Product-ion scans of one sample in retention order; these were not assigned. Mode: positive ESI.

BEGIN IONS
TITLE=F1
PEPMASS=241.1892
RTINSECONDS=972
139.998 401
140.002 166
164.001 166
181.020 532
181.024 999
181.981 199
182.989 166
182.995 166
182.998 166
241.186 134
241.191 166
END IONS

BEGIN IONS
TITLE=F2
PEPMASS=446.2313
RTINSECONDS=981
59.064 111
220.976 72
430.097 72
446.229 927
446.238 999
END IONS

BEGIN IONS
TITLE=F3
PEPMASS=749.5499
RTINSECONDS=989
691.993 137
749.540 999
749.551 725
749.559 725
END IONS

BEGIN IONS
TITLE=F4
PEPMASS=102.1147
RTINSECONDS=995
58.066 174
58.071 186
60.048 999
60.085 673
72.083 112
74.097 341
74.100 441
END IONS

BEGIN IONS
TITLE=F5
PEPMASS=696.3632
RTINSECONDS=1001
696.061 103
696.139 155
696.180 103
696.289 103
696.307 155
696.333 371
696.344 474
696.356 999
696.367 793
696.374 793
696.385 679
696.527 319
696.553 268
696.736 103
END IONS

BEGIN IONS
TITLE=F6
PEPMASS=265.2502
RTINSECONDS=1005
149.022 353
191.070 206
205.081 206
265.249 999
265.254 602
END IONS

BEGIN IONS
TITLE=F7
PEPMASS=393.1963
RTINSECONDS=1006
59.061 244
59.070 244
149.022 244
150.023 378
150.033 244
167.034 244
228.986 244
263.155 244
281.161 244
393.195 999
END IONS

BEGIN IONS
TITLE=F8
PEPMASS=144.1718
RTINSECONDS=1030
56.058 54
60.044 168
74.102 109
102.092 331
102.095 223
144.171 999
END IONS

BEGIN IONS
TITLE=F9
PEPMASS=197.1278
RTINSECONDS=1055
112.078 98
113.036 196
137.104 98
155.080 304
162.000 147
179.025 98
197.129 999
END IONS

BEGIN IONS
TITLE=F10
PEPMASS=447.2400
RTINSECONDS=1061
141.164 241
447.242 999
END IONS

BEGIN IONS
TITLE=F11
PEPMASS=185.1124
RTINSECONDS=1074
59.065 47
81.042 97
84.078 47
84.085 47
144.925 47
185.116 999
END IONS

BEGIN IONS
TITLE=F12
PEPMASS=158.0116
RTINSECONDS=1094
54.992 42
98.974 523
98.978 565
98.981 217
98.985 132
158.011 999
158.014 349
END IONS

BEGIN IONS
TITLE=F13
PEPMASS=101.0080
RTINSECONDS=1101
54.986 109
57.053 109
59.020 109
59.063 999
59.071 337
60.045 109
82.997 217
83.085 109
86.058 109
101.008 217
END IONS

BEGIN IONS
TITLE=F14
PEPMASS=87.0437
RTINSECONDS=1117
59.050 373
59.066 253
70.067 120
87.044 999
87.046 746
END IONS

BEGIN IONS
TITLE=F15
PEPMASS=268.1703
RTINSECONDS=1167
143.150 259
185.168 370
209.164 740
251.179 888
251.190 629
268.170 999
END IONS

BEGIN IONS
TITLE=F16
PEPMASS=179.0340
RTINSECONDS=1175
58.063 109
72.048 217
119.053 217
120.050 217
120.980 217
161.059 217
179.033 999
179.037 999
END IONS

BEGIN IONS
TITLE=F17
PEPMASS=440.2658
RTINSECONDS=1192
71.088 85
180.981 170
198.984 170
198.988 383
311.113 213
423.241 170
423.250 213
423.258 170
440.265 999
END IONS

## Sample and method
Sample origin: Homo sapiens
Preparation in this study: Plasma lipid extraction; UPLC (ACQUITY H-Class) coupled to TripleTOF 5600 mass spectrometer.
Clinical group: cervical intraepithelial neoplasia grade 1
Material: plasma
Title: Comparable plasma lipid changes in patients with high-grade cervical intraepithelial neoplasia and patients with cervical cancer
